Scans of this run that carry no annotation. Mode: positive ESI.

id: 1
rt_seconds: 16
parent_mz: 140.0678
peak_mz: [140.0683,124.0833,121.0375,114.0841,95.0577,83.0226,82.9455,80.9472,80.0786,79.0214]
rel_int: [29,4,3,3,5,6,15,100,5,2]

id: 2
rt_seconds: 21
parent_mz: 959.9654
peak_mz: [959.9650,958.0295,922.0116,903.3478,790.0131,766.3446,745.7685,705.7164,693.8261,682.7634,646.8665,618.8457,596.6446,453.9584,425.9531,414.8537,385.0160,234.9764,203.0504,194.0226,191.0421,114.0641]
rel_int: [100,21,33,11,13,12,16,11,11,12,11,12,11,12,11,11,11,11,35,12,11,12]

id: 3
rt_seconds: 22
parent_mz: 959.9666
peak_mz: [959.9620,957.9907,940.7639,922.0146,921.9645,820.5487,744.3102,731.7872,677.9779,598.6898,596.9100,447.9579,446.9706,424.7531,421.9839,401.9080,320.9184,285.0344,260.9527,204.0580,162.0156,154.0380]
rel_int: [100,22,7,20,7,7,7,9,13,8,7,7,7,7,7,7,8,7,8,7,7,7]

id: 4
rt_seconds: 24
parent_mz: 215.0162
peak_mz: [215.0180,198.0703,197.9598,181.9938,176.0497,172.9960,172.9571,160.9932,158.9953,154.0837,154.0626,154.0458,151.9424,149.9400,135.0007,124.9700,114.9991,109.9938,95.0469,85.0284,80.9445]
rel_int: [100,11,5,8,9,12,10,11,7,36,5,6,7,22,7,8,12,8,10,6,7]

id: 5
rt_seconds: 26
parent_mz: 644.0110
peak_mz: [644.0152,553.2782,504.9347,493.8096,492.7611,477.9568,472.2259,463.8441,454.8254,389.1026,386.9196,371.0535,341.0170,322.9250,303.2307,268.0062,203.0467,194.9599,176.0676,174.0039,165.0607,154.0823]
rel_int: [100,9,13,12,12,9,12,13,11,10,12,11,16,10,16,9,10,9,25,20,12,18]

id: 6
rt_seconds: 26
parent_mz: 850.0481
peak_mz: [850.0493,810.0135,809.0039,808.0015,702.8243,695.9852,675.9810,660.7448,597.8215,543.9493,431.9559,403.0222,319.9352,280.0715,258.9614,247.9377,246.9239,245.9359,230.9254,228.9184,198.8641,145.8508]
rel_int: [27,5,22,100,5,6,9,4,4,7,6,5,4,5,4,6,6,6,6,4,5,4]

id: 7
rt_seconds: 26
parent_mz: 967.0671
peak_mz: [923.0178,922.0172,691.9468,677.9895,665.9444,624.9041,604.5504,565.9724,545.9366,434.9356,389.8422,360.9262,324.1028,321.9272,319.9330,307.9689,268.9224,229.9197,215.9446,203.0516,180.7845,114.0654]
rel_int: [9,100,4,6,5,4,4,10,4,7,5,5,4,12,6,5,5,4,5,5,4,5]

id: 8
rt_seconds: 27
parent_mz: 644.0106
peak_mz: [644.0096,542.8655,516.9573,514.1006,460.9721,409.9875,405.9641,403.0164,401.9925,390.9292,382.0335,376.9628,362.9435,346.0369,343.1080,326.9531,290.0724,234.9775,226.0419,224.0459,205.0691,177.0594]
rel_int: [100,11,11,10,14,11,9,10,11,11,12,9,9,7,10,7,9,10,10,11,11,9]

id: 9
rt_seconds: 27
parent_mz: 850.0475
peak_mz: [809.9973,809.0118,808.0032,696.9915,683.9302,680.9425,675.9771,655.9805,431.9449,416.0467,319.9258,299.9267,271.9284,248.9117,246.9145,245.9348,233.1127,230.9235,219.0269,210.9129,203.0547,121.0241]
rel_int: [4,8,100,4,3,3,9,4,4,4,4,6,4,6,5,11,4,3,3,4,8,4]

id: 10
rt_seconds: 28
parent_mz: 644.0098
peak_mz: [644.0068,635.8214,542.9078,517.0335,514.7855,508.9326,434.9542,421.1159,416.0114,404.0371,392.0300,379.0863,366.7191,359.0286,340.9581,301.9364,295.0749,293.9790,195.9973,184.9819,176.0754,154.0817]
rel_int: [100,6,6,8,6,7,7,6,6,8,9,8,8,7,7,6,11,8,8,8,8,6]

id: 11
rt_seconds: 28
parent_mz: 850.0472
peak_mz: [810.0146,809.0056,808.0651,807.9997,807.8738,655.9702,496.8798,436.9435,431.9475,408.8795,359.9508,288.0079,254.9703,247.9310,232.9868,228.9116,226.9090,206.9699,204.0736,203.0552,176.0706,164.9257]
rel_int: [7,11,8,100,6,6,4,4,8,4,9,5,5,6,4,9,5,5,4,5,6,5]

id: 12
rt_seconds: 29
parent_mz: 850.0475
peak_mz: [850.0440,809.0048,808.0021,807.8682,696.9977,676.9901,583.9802,554.4198,389.1122,369.9708,320.9271,319.9443,304.9217,274.9563,245.9795,228.9062,226.0443,185.9476,176.0673,176.0469,164.9663,133.9798]
rel_int: [33,34,100,6,8,6,7,6,7,8,6,6,6,6,6,9,9,10,7,7,7,7]

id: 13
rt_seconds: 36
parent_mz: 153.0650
peak_mz: [153.0658,136.0387,133.9762,125.0536,125.0032,110.0561,93.0393]
rel_int: [100,28,6,7,7,8,6]

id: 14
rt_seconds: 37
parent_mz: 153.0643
peak_mz: [153.0651,142.0392,137.0648,136.9989,135.0497,134.9827,125.0611,111.8758,110.0589,109.0474,105.0627,97.0055]
rel_int: [100,10,11,2,6,7,8,4,9,12,8,6]

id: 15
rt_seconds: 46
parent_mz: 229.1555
peak_mz: [229.1561,211.0510,210.1563,202.0247,195.9139,184.9460,183.0441,181.9751,172.9415,155.9919,145.9495,144.9585,143.9990,143.0042,142.0832,131.9296,123.0451,122.0810,110.9703,95.0882,88.9527,85.0269]
rel_int: [100,7,14,8,15,11,15,14,15,9,13,15,10,40,11,4,9,12,12,11,26,12]

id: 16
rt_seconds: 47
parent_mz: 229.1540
peak_mz: [229.1524,224.0434,220.9943,216.9601,212.2077,188.0626,173.0653,171.0669,170.0559,169.0498,169.0070,166.0852,163.9365,146.9946,142.9822,141.9553,139.0749,126.0944,116.0394,100.9907,100.0748,96.9931]
rel_int: [100,9,12,6,6,8,8,9,8,17,14,10,9,8,10,18,17,11,11,8,12,12]

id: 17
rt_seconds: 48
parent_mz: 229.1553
peak_mz: [229.1526,210.0955,204.9675,184.0585,179.0169,171.9417,167.0484,159.9691,152.0680,147.0507,144.9626,142.9346,137.0252,132.1029,126.0918,120.0085,102.0528,85.0648]
rel_int: [100,10,11,8,8,6,16,9,10,9,8,14,10,9,15,11,9,10]

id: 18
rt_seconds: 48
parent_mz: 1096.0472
peak_mz: [1022.9818,979.6537,948.7807,946.0294,944.9854,943.9949,922.0247,796.4926,790.0330,549.1301,507.0876,366.9200,212.0512,211.0088,210.9115,210.0526,176.0501,175.1058,175.0486,173.0771,171.0467,160.0766]
rel_int: [5,4,4,7,13,100,5,4,4,4,4,4,4,4,4,4,4,4,24,4,4,6]

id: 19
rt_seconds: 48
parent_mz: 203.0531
peak_mz: [203.0520,186.9926,184.0307,178.9727,177.0418,163.0300,159.9707,145.0660,142.9735,141.9586,141.0361,136.9497,131.9662,120.0549,118.9434,116.9721,112.9518,112.1082,97.9688,97.0676,86.0948,84.9598]
rel_int: [100,12,13,12,13,21,58,44,13,42,12,27,19,12,46,13,14,13,15,14,20,58]

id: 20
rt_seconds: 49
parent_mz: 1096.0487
peak_mz: [1055.0356,1048.9536,1005.9307,946.0254,944.9781,943.9953,943.8896,789.9426,748.2810,718.9083,636.8729,636.3861,545.9636,542.8722,463.5298,451.1176,389.8961,196.9502,178.0495,177.1061,175.0467,117.0746]
rel_int: [5,5,7,8,14,100,6,7,6,5,5,4,7,5,6,6,5,6,5,6,53,9]

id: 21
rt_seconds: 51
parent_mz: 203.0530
peak_mz: [203.0520,188.0750,178.9993,177.9641,174.0632,163.0243,161.0992,159.9689,150.9813,145.0649,142.9750,141.9596,138.1352,136.9535,132.9706,118.9408,115.0745,113.9610,98.9857,97.9669,84.9596,76.0423]
rel_int: [100,17,45,18,17,16,29,68,17,26,17,94,18,33,16,41,25,22,17,28,92,23]

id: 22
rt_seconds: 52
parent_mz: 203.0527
peak_mz: [203.0540,179.0038,178.9803,177.9846,160.9905,159.9699,156.1075,145.0652,145.0140,143.9967,141.9585,136.9543,120.9432,118.9431,116.9747,115.0879,113.9621,105.9374,97.9695,90.9503,86.9519,84.9593]
rel_int: [53,23,16,17,14,42,15,47,20,37,22,46,17,100,22,14,35,15,46,16,14,81]

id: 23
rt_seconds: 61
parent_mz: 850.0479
peak_mz: [850.0495,810.0016,809.0026,808.0009,715.9631,694.0155,675.9833,563.9599,541.9274,523.9434,502.9976,465.0445,436.9431,367.3392,339.9503,299.9270,254.9699,236.9616,234.9656,227.9294,175.9868,170.9934]
rel_int: [32,7,17,100,5,5,11,9,6,4,4,4,5,6,4,4,8,9,7,5,5,5]

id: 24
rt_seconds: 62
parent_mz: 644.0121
peak_mz: [590.8813,588.0670,550.9412,540.4745,537.8187,536.6267,534.0474,494.4715,481.9078,466.0399,450.9018,408.9074,372.8910,365.9518,316.1130,301.8004,277.9464,264.9387,233.0437,192.0151,188.0680,143.0286]
rel_int: [42,38,58,44,38,37,75,40,48,77,46,60,52,71,58,65,44,100,77,42,63,96]

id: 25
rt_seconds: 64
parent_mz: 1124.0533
peak_mz: [945.0021,943.9966,936.2267,921.9955,870.8678,803.0342,780.3235,768.0476,677.9581,610.9038,563.9635,553.0524,489.7799,359.9094,340.0498,313.1390,209.0960,207.0663,203.0520,203.0069,192.0692,184.9952]
rel_int: [10,100,16,10,9,8,8,11,8,9,8,9,8,9,8,7,15,9,90,17,10,9]

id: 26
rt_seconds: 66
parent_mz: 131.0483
peak_mz: [131.0484,117.9957,103.0553,86.0957,84.9604,77.0375]
rel_int: [36,20,62,31,100,10]

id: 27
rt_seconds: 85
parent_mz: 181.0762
peak_mz: [181.0757,177.9781,172.9280,165.0524,163.0728,159.9691,153.0202,150.0275,141.9586,138.0655,136.0746,131.9739,130.9653,129.0689,122.1357,120.9155,119.0502,113.9622,112.9576,102.9713,97.9694,97.9159]
rel_int: [96,20,11,18,14,77,19,16,100,20,34,28,13,16,19,13,14,17,17,12,12,19]

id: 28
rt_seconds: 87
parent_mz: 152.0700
peak_mz: [152.0720,137.0298,128.0246,123.0563,118.9672,118.0486,111.9686,110.9778,105.9605]
rel_int: [100,18,10,8,6,7,7,8,9]

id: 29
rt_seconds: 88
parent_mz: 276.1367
peak_mz: [276.1372,258.0037,233.0623,219.1767,219.1005,219.0699,215.0717,211.9830,205.0113,204.9711,199.9451,190.9491,189.0569,167.0466,156.9734,153.9555,150.9674,149.0688,132.0540,120.0801,113.0248,100.1112]
rel_int: [100,10,12,11,8,12,14,9,9,13,9,6,10,8,10,6,7,10,28,14,10,65]

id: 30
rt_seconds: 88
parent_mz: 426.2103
peak_mz: [426.2115,393.3083,338.0256,308.7711,308.0931,277.1548,276.0221,272.8682,267.0722,254.0621,250.1725,242.1012,237.8704,233.1733,225.1041,207.0898,205.0983,175.0035,167.0359,130.9323,102.9993,85.1016]
rel_int: [100,12,6,16,6,9,8,7,7,10,10,12,12,7,13,12,13,6,7,6,9,8]

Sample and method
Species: Homo sapiens
Mass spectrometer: maXis 4G
Preparation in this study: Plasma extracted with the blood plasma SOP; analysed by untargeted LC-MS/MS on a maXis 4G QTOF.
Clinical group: liver cirrhosis
Material: blood plasma
Study: Nobel twin study blood plasma
Accession: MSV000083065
